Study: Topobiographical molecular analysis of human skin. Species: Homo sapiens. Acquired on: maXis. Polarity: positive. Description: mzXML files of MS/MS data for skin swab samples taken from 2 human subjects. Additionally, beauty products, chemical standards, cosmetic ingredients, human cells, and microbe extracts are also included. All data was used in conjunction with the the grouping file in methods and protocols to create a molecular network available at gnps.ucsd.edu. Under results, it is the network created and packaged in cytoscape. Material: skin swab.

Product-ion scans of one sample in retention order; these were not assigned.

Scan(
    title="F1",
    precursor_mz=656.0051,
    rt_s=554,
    peaks=[(655.9957,1000),(173.1525,416),(233.1754,190),(327.7613,190),(298.7368,181),(115.1134,166),(117.0890,165),(328.2595,121),(299.2409,119),(231.1970,111),(289.2347,106),(347.2817,106),(356.7832,102),(214.1528,92)]
)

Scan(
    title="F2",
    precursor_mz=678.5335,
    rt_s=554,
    peaks=[(678.5251,1000),(365.1334,275),(337.1019,137),(675.9695,112),(674.9690,97),(675.4703,97),(115.1117,92),(117.0863,71),(173.1526,62),(676.4779,58),(366.1382,53),(670.0137,53),(338.1067,43),(233.1741,41)]
)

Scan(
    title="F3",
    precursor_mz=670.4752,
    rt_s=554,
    peaks=[(667.4889,1000),(666.9885,824),(667.9900,501),(670.4681,294),(668.4910,166),(173.1518,66),(658.9738,46)]
)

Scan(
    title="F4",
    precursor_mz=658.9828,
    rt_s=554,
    peaks=[(655.9967,1000),(656.4985,688),(173.1526,449),(656.9952,384),(115.1097,329),(231.1940,260),(269.7171,242),(233.1733,241),(117.0896,201),(243.1775,181),(298.7374,162),(327.7586,156),(356.7792,144),(174.1533,135)]
)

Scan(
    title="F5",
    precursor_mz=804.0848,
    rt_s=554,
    peaks=[(801.6019,1000),(802.1010,901),(801.1016,823),(173.1519,634),(115.1107,397),(231.1947,348),(804.0754,339),(117.0895,305),(175.1326,288),(298.7409,272),(233.1724,222),(289.2367,177),(444.3383,132),(269.7194,125)]
)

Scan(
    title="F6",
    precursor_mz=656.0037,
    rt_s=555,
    peaks=[(655.9970,1000),(173.1526,627),(269.7185,343),(231.1945,230),(233.1726,223),(327.7603,182),(298.7403,170),(115.1098,151),(117.0901,114),(272.1941,103),(299.2394,97),(174.1551,96),(175.1315,94),(270.2191,88)]
)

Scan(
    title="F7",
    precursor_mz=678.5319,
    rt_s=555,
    peaks=[(678.5262,1000),(675.4714,157),(674.9689,123),(365.1369,120),(675.9769,67),(173.1524,63),(670.5078,58),(670.0142,50),(337.0995,47),(676.4807,39),(675.8369,37),(289.2287,32),(676.9738,32),(676.1801,29)]
)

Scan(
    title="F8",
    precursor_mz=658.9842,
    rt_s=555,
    peaks=[(655.9960,1000),(656.4976,893),(173.1525,679),(231.1934,417),(658.9758,409),(656.9989,394),(233.1736,294),(272.1949,231),(115.1112,227),(117.0894,222),(269.7182,216),(299.2436,186),(241.1999,184),(298.7379,166)]
)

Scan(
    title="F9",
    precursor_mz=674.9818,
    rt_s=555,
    peaks=[(671.4656,1000),(670.9689,816),(365.1382,717),(670.0123,583),(173.1515,525),(666.4528,442),(115.1109,400),(672.4894,400),(231.1923,375),(656.4939,375),(671.9744,375),(175.1317,325),(656.0010,325),(672.9734,316)]
)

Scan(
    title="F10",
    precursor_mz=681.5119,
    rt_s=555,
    peaks=[(678.5251,1000),(679.0273,964),(679.5284,386),(681.5073,259),(365.1368,99),(677.4433,71),(670.5159,66),(670.0220,62),(173.1537,61),(117.0902,58),(676.1813,53),(655.9953,53),(337.1020,51),(678.4578,46)]
)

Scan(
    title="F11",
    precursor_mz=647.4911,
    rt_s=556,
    peaks=[(173.1522,1000),(231.1954,571),(233.1744,432),(644.9639,373),(115.1126,366),(117.0902,359),(174.1557,342),(175.1316,313),(349.2591,265),(645.4584,254),(407.2998,244),(291.2149,240),(645.1027,178),(581.4440,171)]
)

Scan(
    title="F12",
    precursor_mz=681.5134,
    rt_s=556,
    peaks=[(678.5253,1000),(679.0269,752),(679.5281,451),(681.5038,376),(173.1519,69),(678.4556,67),(365.1342,61),(337.1000,57),(670.5173,48),(677.9529,47),(670.0125,45)]
)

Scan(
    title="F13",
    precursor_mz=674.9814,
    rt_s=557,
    peaks=[(674.9738,1000),(671.4712,196),(670.9700,169),(173.1517,140),(671.9763,116),(666.4620,84),(670.0106,83),(365.1376,77),(117.0905,67),(672.0211,63),(670.5114,58),(337.0998,56),(255.2313,52),(667.4511,52)]
)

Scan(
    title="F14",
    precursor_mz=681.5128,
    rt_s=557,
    peaks=[(678.5255,1000),(679.0281,883),(679.5279,423),(681.5044,389),(677.9572,87),(173.1520,83),(678.9570,56),(670.0128,54),(678.4558,54),(117.0906,44),(670.5168,41),(679.4562,40)]
)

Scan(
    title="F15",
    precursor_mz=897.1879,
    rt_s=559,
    peaks=[(897.1788,1000),(815.0740,421),(173.1525,266),(812.5923,203),(814.5783,203),(812.0908,185),(117.0896,179),(231.1967,164),(813.0930,161),(115.1083,152),(429.2805,140),(815.5722,140),(233.1752,137),(255.2342,128)]
)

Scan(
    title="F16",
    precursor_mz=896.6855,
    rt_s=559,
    peaks=[(896.6757,1000),(814.5709,335),(815.0687,291),(812.6006,234),(812.0942,217),(815.5748,182),(173.1531,178),(813.0955,157),(115.1112,130),(895.0090,128),(813.6013,122),(231.1919,112),(669.9679,95),(117.0917,85)]
)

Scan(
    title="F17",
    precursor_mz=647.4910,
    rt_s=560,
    peaks=[(173.1525,1000),(231.1939,799),(115.1102,754),(175.1327,672),(117.0919,570),(233.1730,549),(291.2161,504),(349.2588,283),(523.3813,283),(289.2359,266),(337.1030,242),(644.4639,238),(407.2973,229),(465.3396,229)]
)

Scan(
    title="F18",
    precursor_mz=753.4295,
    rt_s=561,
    peaks=[(669.9632,1000),(669.4636,838),(670.4763,298),(670.9719,213),(750.5732,191),(751.5649,158),(751.6365,129),(227.1973,121),(115.1106,118),(749.5310,110),(359.2583,107),(328.2654,103),(137.0969,96),(477.0289,96)]
)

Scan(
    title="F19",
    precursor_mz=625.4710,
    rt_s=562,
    peaks=[(115.1111,1000),(289.2358,663),(173.1503,407),(233.1741,384),(563.3689,326),(581.4628,326),(272.1890,314),(623.2890,302),(202.8607,291),(214.1521,291),(267.2395,291),(270.2183,291),(117.0862,279),(215.1396,279)]
)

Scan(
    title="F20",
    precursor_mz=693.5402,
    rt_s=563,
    peaks=[(693.5316,1000),(173.1528,119),(685.0076,119),(117.0892,102),(685.5224,96),(233.1732,89),(115.1115,81),(691.5236,81),(691.2468,66),(690.9636,60),(231.1921,58),(108.0888,46),(175.1291,46),(690.8668,45)]
)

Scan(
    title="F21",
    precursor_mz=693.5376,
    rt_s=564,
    peaks=[(693.5306,1000),(173.1516,139),(685.5199,91),(685.0169,72),(115.1119,49),(117.0893,45),(691.5223,40),(691.0683,30),(231.1938,29),(233.1756,29),(159.1341,26),(327.7629,26),(691.6819,23),(289.2404,23)]
)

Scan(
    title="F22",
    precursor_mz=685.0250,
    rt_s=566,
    peaks=[(685.0168,1000),(173.1528,536),(231.1963,441),(683.5052,441),(269.7168,399),(682.8342,350),(681.5189,334),(683.1685,320),(356.7802,297),(115.1115,246),(117.0894,244),(289.2355,232),(233.1747,204),(243.1747,183)]
)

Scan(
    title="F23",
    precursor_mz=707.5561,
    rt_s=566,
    peaks=[(707.5465,1000),(365.1346,450),(703.9907,273),(173.1536,253),(704.5016,237),(227.1975,185),(366.1394,185),(115.1104,180),(705.0026,177),(117.0902,130),(705.4951,125),(706.0048,115),(496.3225,94),(704.5945,86)]
)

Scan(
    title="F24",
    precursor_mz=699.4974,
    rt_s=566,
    peaks=[(696.5109,1000),(696.0083,678),(697.0123,600),(699.4890,246),(697.5134,178),(173.1526,66),(688.0013,47)]
)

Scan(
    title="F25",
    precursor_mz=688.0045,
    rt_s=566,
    peaks=[(685.0169,1000),(685.5172,774),(173.1519,699),(686.0162,439),(231.1947,420),(298.7393,417),(233.1742,404),(115.1105,395),(117.0893,313),(291.2148,295),(356.7788,213),(243.1745,210),(269.7179,191),(347.2794,185)]
)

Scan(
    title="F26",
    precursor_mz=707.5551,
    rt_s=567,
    peaks=[(707.5468,1000),(704.4971,239),(365.1351,199),(703.9977,150),(115.1104,110),(704.9962,106),(705.5018,89),(173.1528,87),(366.1426,77),(706.0001,62),(231.1961,60),(175.1323,48),(283.2595,44),(703.8368,44)]
)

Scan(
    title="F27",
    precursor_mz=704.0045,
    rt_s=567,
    peaks=[(703.9972,1000),(365.1325,497),(699.9929,378),(700.5286,322),(700.4849,251),(115.1100,201),(173.1518,186),(702.1857,164),(701.2084,138),(175.1306,136),(701.5074,127),(231.1970,110),(699.0303,102),(700.8655,99)]
)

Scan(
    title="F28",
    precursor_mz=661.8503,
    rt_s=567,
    peaks=[(656.4946,1000),(173.1522,537),(655.9980,511),(117.0908,416),(115.1102,377),(656.9986,325),(656.8330,225),(231.1936,221),(657.5013,221),(301.2118,199),(658.4833,190),(233.1718,182),(658.9666,169),(657.7998,165)]
)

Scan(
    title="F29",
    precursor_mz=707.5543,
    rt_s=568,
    peaks=[(707.5468,1000),(704.4958,206),(704.9962,157),(703.9928,140),(365.1348,118),(705.4946,73),(173.1526,39),(115.1097,36),(706.0023,34),(366.1404,32),(699.0314,32),(117.0894,29),(700.0332,26),(231.1934,24)]
)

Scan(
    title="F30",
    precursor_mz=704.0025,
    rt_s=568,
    peaks=[(703.9971,1000),(365.1349,223),(699.9997,188),(700.4955,168),(115.1103,129),(117.0884,101),(173.1500,101),(231.1927,99),(700.9913,95),(701.5277,92),(699.0346,76),(700.8638,71),(699.5261,65),(696.4945,62)]
)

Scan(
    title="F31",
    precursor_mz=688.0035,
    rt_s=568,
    peaks=[(685.0183,1000),(685.5178,902),(173.1530,629),(686.0206,496),(687.9954,434),(231.1935,433),(115.1110,364),(233.1724,316),(298.7388,305),(117.0907,254),(269.7176,235),(232.1969,159),(327.7604,148),(289.2368,144)]
)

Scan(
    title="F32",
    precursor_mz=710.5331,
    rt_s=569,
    peaks=[(707.5472,1000),(708.0477,803),(708.5524,373),(365.1363,110),(173.1522,82),(707.9738,80),(707.4768,76),(706.9743,66),(699.5445,53),(117.0905,40)]
)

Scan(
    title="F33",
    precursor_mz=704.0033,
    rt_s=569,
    peaks=[(703.9963,1000),(699.9902,281),(365.1348,257),(700.4907,154),(701.1968,151),(173.1531,141),(700.8671,128),(700.9958,115),(699.0363,93),(695.9858,88),(115.1092,82),(702.1797,76),(695.4847,69),(117.0922,56)]
)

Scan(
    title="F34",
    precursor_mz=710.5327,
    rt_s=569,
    peaks=[(708.0476,1000),(707.5458,903),(708.5513,473),(710.5255,317),(173.1528,94),(365.1319,69),(706.9750,67),(707.4802,65),(707.9765,55),(706.4780,43)]
)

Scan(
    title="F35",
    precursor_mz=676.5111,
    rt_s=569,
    peaks=[(365.1357,1000),(173.1531,957),(231.1943,530),(115.1127,470),(347.2776,432),(117.0918,376),(175.1318,372),(673.5001,346),(233.1739,312),(174.1561,282),(337.1013,273),(676.5031,231),(291.2155,214),(407.3017,201)]
)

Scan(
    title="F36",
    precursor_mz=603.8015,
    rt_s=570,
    peaks=[(598.1202,1000),(603.7962,954),(600.4387,800),(598.4514,792),(598.7899,616),(600.1071,569),(175.1304,477),(371.2389,408),(601.7671,377),(599.7690,362),(115.1088,331),(414.8221,315),(347.2841,300),(601.4300,292)]
)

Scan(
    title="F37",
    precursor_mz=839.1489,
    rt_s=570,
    peaks=[(839.1383,1000),(173.1532,271),(115.1120,181),(698.4756,145),(117.0902,128),(231.1925,97),(698.9753,93),(837.5816,93),(174.1623,76),(699.4852,74),(836.9471,74),(203.1638,64),(362.2680,64),(118.0930,62)]
)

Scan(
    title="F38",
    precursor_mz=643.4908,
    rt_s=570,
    peaks=[(643.4852,1000),(173.1497,226),(233.1740,167),(640.4352,135),(236.9921,115),(598.9496,115),(307.2663,111),(283.2851,107),(321.2932,107),(125.0990,103),(269.7136,103),(400.2972,99),(426.8042,99),(159.1381,95)]
)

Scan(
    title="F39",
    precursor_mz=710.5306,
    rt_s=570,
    peaks=[(707.5473,1000),(708.0486,984),(708.5496,554),(710.5250,443),(706.9766,87),(173.1521,79),(707.4778,67),(365.1369,52),(707.9811,46)]
)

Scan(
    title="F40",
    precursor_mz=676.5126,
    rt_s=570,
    peaks=[(173.1524,1000),(231.1943,709),(175.1306,593),(115.1119,561),(233.1740,497),(289.2336,428),(117.0900,407),(365.1353,376),(291.2182,365),(349.2579,354),(174.1544,302),(337.1059,286),(284.2733,243),(231.1616,217)]
)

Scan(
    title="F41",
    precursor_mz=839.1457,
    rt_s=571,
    peaks=[(173.1497,1000),(698.4804,685),(115.1104,620),(698.9931,533),(231.1901,435),(117.0904,424),(175.1327,381),(601.4363,381),(309.2831,370),(289.2357,337),(174.1531,326),(214.1333,283),(818.8300,283),(487.3210,272)]
)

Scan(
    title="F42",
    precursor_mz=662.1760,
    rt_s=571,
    peaks=[(662.1692,1000),(656.4968,508),(173.1513,434),(117.0887,314),(657.8197,256),(656.1591,244),(658.1397,223),(269.7155,215),(655.9854,215),(289.2425,211),(659.9756,186),(115.1102,174),(233.1738,161),(174.1562,153)]
)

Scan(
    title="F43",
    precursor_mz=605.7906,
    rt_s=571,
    peaks=[(604.1287,1000),(600.1066,721),(598.4534,713),(598.1246,691),(599.7726,662),(603.7993,662),(598.7861,530),(214.1549,522),(173.1543,485),(233.1754,426),(117.0907,390),(601.7639,375),(301.9023,368),(600.4429,368)]
)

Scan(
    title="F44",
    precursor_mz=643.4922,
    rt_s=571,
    peaks=[(643.4878,1000),(298.7411,224),(640.5092,217),(640.9590,154),(291.2157,150),(266.8530,142),(641.5805,130),(115.1104,122),(231.1974,114),(395.3130,114),(328.2549,110),(394.8032,110),(638.4483,106),(637.1571,102)]
)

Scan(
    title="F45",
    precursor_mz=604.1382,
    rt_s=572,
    peaks=[(604.1302,1000),(598.4576,755),(600.1055,609),(173.1552,432),(599.7751,391),(598.1238,385),(601.7498,339),(601.4239,333),(231.1940,328),(600.4406,323),(385.7999,271),(115.1105,266),(175.1303,260),(243.1733,255)]
)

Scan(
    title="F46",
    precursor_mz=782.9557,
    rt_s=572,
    peaks=[(698.9890,1000),(698.4827,859),(699.4883,320),(780.2425,197),(699.9918,164),(780.5914,111),(700.4963,103),(778.9176,96),(779.8903,96),(780.8937,96),(779.5709,91),(781.0751,76),(108.0887,73),(115.1115,73)]
)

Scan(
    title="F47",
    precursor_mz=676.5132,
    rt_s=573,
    peaks=[(173.1533,1000),(231.1966,242),(233.1745,242),(115.1098,238),(365.1349,222),(337.1061,219),(174.1562,209),(349.2539,199),(407.2957,192),(175.1336,189),(232.1984,176),(117.0910,172),(673.4914,159),(289.2388,132)]
)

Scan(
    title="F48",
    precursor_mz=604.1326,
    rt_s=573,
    peaks=[(600.1007,1000),(604.1258,876),(598.1202,824),(598.4545,735),(173.1523,718),(599.7684,712),(600.4418,535),(598.7877,435),(115.1102,353),(600.7836,312),(117.0899,282),(214.1579,265),(322.9095,253),(298.7412,247)]
)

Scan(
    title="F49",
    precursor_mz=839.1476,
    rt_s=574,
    peaks=[(839.1370,1000),(173.1530,138),(231.1961,78),(117.0902,62),(232.2009,50),(698.9850,37),(175.1308,36),(837.6198,33),(157.1221,29),(174.1611,28),(830.6235,27),(159.1385,25),(371.2473,23),(830.1227,23)]
)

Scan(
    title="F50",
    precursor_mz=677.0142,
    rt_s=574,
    peaks=[(365.1353,1000),(173.1521,963),(231.1938,907),(115.1102,654),(233.1728,586),(291.2123,475),(117.0905,420),(366.1409,395),(337.1016,389),(289.2374,370),(283.2624,340),(675.4922,321),(173.1188,271),(674.6200,271)]
)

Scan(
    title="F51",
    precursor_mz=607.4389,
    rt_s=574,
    peaks=[(605.7828,1000),(605.4474,880),(607.4343,402),(600.1085,217),(600.4489,206),(598.4567,203),(604.4786,199),(233.1741,176),(603.7995,155),(601.7648,152),(604.1244,152),(599.7712,148),(289.2396,143),(594.7747,125)]
)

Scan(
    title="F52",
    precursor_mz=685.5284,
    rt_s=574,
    peaks=[(685.5189,1000),(173.1521,672),(298.7378,300),(231.1942,257),(115.1104,246),(233.1736,234),(117.0891,230),(269.7182,212),(327.7605,211),(683.4988,161),(683.1747,146),(356.7801,141),(299.2410,130),(175.1301,128)]
)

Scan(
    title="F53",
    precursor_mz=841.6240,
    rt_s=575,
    peaks=[(839.1364,1000),(838.6362,793),(841.6162,607),(839.6371,541),(173.1528,124),(115.1111,57),(231.1949,57)]
)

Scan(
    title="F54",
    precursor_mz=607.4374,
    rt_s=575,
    peaks=[(605.4473,1000),(605.7796,639),(600.1046,556),(607.4321,539),(604.1272,499),(599.7733,451),(173.1516,298),(600.4363,231),(604.4649,225),(231.1956,185),(117.0908,183),(598.7847,170),(598.4609,168),(600.7795,160)]
)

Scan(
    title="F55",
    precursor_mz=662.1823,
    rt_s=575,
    peaks=[(662.1732,1000),(173.1505,435),(656.8329,296),(656.4904,273),(117.0899,225),(656.1614,225),(231.1930,214),(655.9880,206),(658.4800,202),(658.1490,190),(233.1732,186),(115.1089,178),(660.5128,174),(429.2766,170)]
)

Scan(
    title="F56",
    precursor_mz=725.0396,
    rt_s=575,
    peaks=[(722.5507,1000),(725.0287,735),(723.0515,673),(721.8609,323),(117.0891,213),(173.1529,188),(723.1798,184),(231.1916,169),(721.5612,169),(265.9572,158),(289.2312,143),(337.0993,140),(722.2023,129),(715.5529,121)]
)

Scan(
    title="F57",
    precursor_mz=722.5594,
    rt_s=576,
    peaks=[(720.5500,1000),(115.1111,856),(173.1535,822),(714.5421,703),(719.8759,644),(117.0913,534),(175.1313,474),(720.2075,390),(714.0361,288),(721.0328,288),(231.1938,271),(233.1740,263),(715.0272,263),(272.1895,254)]
)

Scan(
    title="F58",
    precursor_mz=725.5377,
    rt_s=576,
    peaks=[(723.0524,1000),(722.5511,924),(723.5568,611),(725.5325,502),(173.1516,188),(117.0896,181),(115.1119,139),(714.0444,125),(714.5533,95),(722.8544,81),(723.3457,79),(721.4952,76),(723.1937,69),(231.1967,65)]
)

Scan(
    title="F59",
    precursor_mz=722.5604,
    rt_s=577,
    peaks=[(722.5514,1000),(233.1767,92),(115.1115,54),(714.0333,53),(173.1518,52),(231.1960,51),(715.0403,48),(175.1306,40),(720.2223,39),(719.8808,36),(720.5398,32),(445.3114,31),(117.0906,30),(116.1151,29)]
)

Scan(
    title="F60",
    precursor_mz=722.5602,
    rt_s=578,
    peaks=[(722.5524,1000),(173.1517,103),(115.1115,60),(231.1955,59),(714.0384,51),(714.5442,51),(117.0900,44),(719.8803,39),(720.5452,39),(233.1722,33),(720.2123,26),(715.8607,25),(716.5157,24),(720.8872,23)]
)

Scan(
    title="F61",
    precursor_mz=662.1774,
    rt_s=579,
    peaks=[(662.1708,1000),(656.4935,252),(656.8282,242),(173.1519,239),(656.1721,239),(657.8091,196),(658.4808,196),(269.2406,181),(115.1125,153),(429.2799,153),(301.2105,144),(117.0895,138),(269.7204,132),(243.1742,126)]
)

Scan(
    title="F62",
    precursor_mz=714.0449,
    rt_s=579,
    peaks=[(714.0374,1000),(173.1508,357),(231.1924,303),(269.7175,142),(115.1114,139),(289.2372,126),(175.1312,110),(290.2365,101),(243.1688,97),(712.0178,97),(301.2131,94),(233.1740,92),(174.1552,90),(356.7781,90)]
)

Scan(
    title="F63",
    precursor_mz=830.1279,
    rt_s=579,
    peaks=[(830.1191,1000),(173.1523,481),(231.1948,349),(115.1112,248),(117.0913,237),(233.1739,203),(108.0846,165),(298.7339,154),(289.2353,150),(827.1229,124),(828.0781,124),(385.8045,120),(175.1312,116),(519.3179,116)]
)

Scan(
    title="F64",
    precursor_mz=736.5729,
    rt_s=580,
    peaks=[(736.5710,1000),(733.5187,207),(734.0187,168),(733.0090,156),(173.1520,110),(117.0908,92),(175.1276,69),(227.2010,60),(734.4768,57),(255.2332,50),(123.0837,48),(233.1758,48),(687.5085,48),(734.5214,48)]
)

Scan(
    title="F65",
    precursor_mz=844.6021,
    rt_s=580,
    peaks=[(841.6155,1000),(841.1127,858),(842.1170,575),(844.5928,268),(842.6183,206),(173.1516,72),(115.1105,64),(840.1437,57),(840.6400,53),(231.1948,41)]
)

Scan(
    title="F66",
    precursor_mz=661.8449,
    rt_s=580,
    peaks=[(661.8403,1000),(656.4975,246),(658.1451,226),(657.8183,204),(117.0915,170),(231.1940,154),(656.1651,140),(115.1107,137),(283.2603,123),(173.1516,117),(175.1322,114),(116.1116,109),(270.2510,106),(656.8351,106)]
)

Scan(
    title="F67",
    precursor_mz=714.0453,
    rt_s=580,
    peaks=[(714.0356,1000),(173.1522,577),(231.1937,416),(115.1109,268),(356.7800,262),(301.2163,246),(269.7156,238),(327.7602,203),(298.7420,159),(233.1723,153),(241.2008,150),(710.5129,122),(589.9412,120),(309.2273,104)]
)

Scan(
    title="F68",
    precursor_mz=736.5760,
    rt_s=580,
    peaks=[(736.5653,1000),(733.5220,264),(734.0134,152),(233.1759,103),(173.1535,101),(117.0918,91),(733.0245,80),(734.5140,69),(733.8774,66),(735.0305,59),(342.2952,51),(733.1577,51),(175.1308,49),(224.1630,47)]
)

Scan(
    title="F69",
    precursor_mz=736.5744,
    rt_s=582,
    peaks=[(736.5688,1000),(733.5170,373),(733.0167,258),(734.0173,243),(115.1106,90),(117.0907,77),(173.1518,74),(734.5262,73),(171.1337,49),(728.0604,49),(734.2775,38),(734.8702,38),(269.2457,37),(729.0460,37)]
)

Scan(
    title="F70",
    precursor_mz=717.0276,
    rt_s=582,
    peaks=[(714.0397,1000),(173.1524,804),(714.5405,803),(715.0408,383),(231.1932,304),(115.1111,231),(298.7386,175),(356.7820,161),(117.0914,159),(233.1719,136),(234.1757,101),(347.2782,97),(289.2365,96),(330.2371,94)]
)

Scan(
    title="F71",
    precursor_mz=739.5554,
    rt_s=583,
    peaks=[(737.0684,1000),(736.5676,759),(737.5696,312),(739.5472,271),(736.4968,113),(173.1532,93),(735.9960,87),(117.0891,70),(736.9988,62),(233.1740,53),(735.4943,49),(728.5579,46)]
)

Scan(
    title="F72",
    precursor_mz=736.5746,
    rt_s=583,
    peaks=[(736.5674,1000),(733.5160,214),(733.0133,158),(734.0166,154),(173.1549,86),(734.5248,73),(117.0896,41),(231.1960,36),(115.1124,28),(728.0552,28),(233.1703,23),(735.0196,22),(729.0571,20),(732.8526,17)]
)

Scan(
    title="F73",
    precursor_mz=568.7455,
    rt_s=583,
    peaks=[(568.7378,1000),(567.0900,779),(566.7499,472),(173.1518,404),(561.0746,400),(561.4133,387),(562.0802,302),(563.0629,298),(272.1927,260),(562.7275,260),(233.1775,251),(214.1551,213),(115.1110,208),(561.7474,204)]
)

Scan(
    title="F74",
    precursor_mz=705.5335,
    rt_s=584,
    peaks=[(365.1340,1000),(702.8505,579),(173.1536,472),(231.1950,453),(175.1308,390),(232.1967,314),(117.0929,289),(366.1342,258),(701.8745,239),(702.4712,239),(702.1785,233),(704.0073,233),(705.5259,233),(523.3795,226)]
)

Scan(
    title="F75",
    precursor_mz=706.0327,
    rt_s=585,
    peaks=[(365.1345,1000),(173.1521,971),(117.0915,741),(231.1949,735),(702.8523,477),(175.1315,418),(115.1108,388),(704.5032,382),(703.5052,359),(703.8298,359),(233.1696,312),(706.0305,253),(289.2372,241),(704.1790,241)]
)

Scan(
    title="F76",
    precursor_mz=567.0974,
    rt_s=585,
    peaks=[(561.0784,1000),(561.4108,795),(559.7603,744),(565.1085,744),(272.1891,675),(173.1543,581),(561.7404,581),(565.4266,564),(562.7300,539),(559.4263,487),(233.1727,470),(243.1744,453),(116.1159,402),(269.7227,376)]
)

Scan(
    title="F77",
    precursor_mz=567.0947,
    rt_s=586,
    peaks=[(567.0895,1000),(173.1534,456),(561.4161,415),(561.0747,331),(562.7278,281),(561.7443,262),(559.4248,259),(327.7586,243),(301.2159,240),(231.1928,221),(368.2678,217),(564.3758,217),(233.1699,205),(565.0955,205)]
)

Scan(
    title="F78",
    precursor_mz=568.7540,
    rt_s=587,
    peaks=[(566.7505,1000),(567.0880,592),(561.0756,379),(561.4136,344),(233.1730,271),(173.1530,255),(214.1569,245),(562.7336,229),(563.0655,217),(561.7469,210),(301.2178,198),(562.0807,182),(559.7549,166),(272.2008,162)]
)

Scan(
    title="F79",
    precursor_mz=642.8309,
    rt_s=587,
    peaks=[(642.8273,1000),(214.1508,336),(638.4606,314),(636.8091,271),(637.1418,271),(173.1525,264),(115.1120,229),(233.1740,229),(638.7933,214),(123.9432,193),(356.2615,186),(357.2905,186),(636.9789,186),(231.1924,179)]
)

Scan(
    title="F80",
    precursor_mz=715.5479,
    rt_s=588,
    peaks=[(714.0386,1000),(173.1532,520),(231.1950,256),(115.1108,230),(298.7373,180),(117.0896,175),(715.5427,137),(269.7181,123),(289.2347,100),(233.1736,97),(243.1748,91),(299.2452,89),(356.7796,87),(330.2375,86)]
)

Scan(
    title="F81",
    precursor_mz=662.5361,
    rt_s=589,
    peaks=[(657.8170,1000),(173.1541,741),(117.0894,716),(656.4921,716),(115.1123,704),(233.1752,667),(656.1610,667),(231.1935,605),(660.5082,494),(656.8405,457),(658.1461,444),(658.4799,432),(291.2185,420),(356.7795,395)]
)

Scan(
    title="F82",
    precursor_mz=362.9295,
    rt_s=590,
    peaks=[(163.0734,1000),(105.0342,301),(106.0336,212),(243.0925,203),(197.9747,177),(361.2396,177),(226.9447,168),(158.9675,159),(164.0795,150),(107.9603,142)]
)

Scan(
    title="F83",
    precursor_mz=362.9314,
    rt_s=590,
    peaks=[(158.9614,1000),(163.0747,806),(319.8763,358),(226.9473,254)]
)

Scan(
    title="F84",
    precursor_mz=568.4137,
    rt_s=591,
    peaks=[(566.7493,1000),(561.4080,316),(330.2349,305),(561.0751,305),(561.7473,250),(565.7897,242),(214.1516,234),(301.2166,234),(562.7224,207),(233.1717,191),(563.0560,180),(272.1959,164),(174.1544,156),(270.2139,148)]
)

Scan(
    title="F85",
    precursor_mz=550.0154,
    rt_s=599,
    peaks=[(526.9896,1000),(538.4991,702),(115.9579,317),(539.5017,279),(527.4987,252),(539.0009,244),(529.4937,218),(537.5090,172),(536.9942,145),(113.9632,130),(525.9917,115),(527.9966,115),(225.1638,99),(503.7191,99)]
)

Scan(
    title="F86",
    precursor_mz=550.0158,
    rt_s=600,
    peaks=[(526.9886,1000),(538.4999,544),(538.9987,365),(539.4972,352),(527.4933,270),(115.9581,212),(133.9670,205),(527.9968,163),(517.9846,140),(525.9965,130),(529.4971,130),(113.9629,111),(540.0004,111),(540.4998,107)]
)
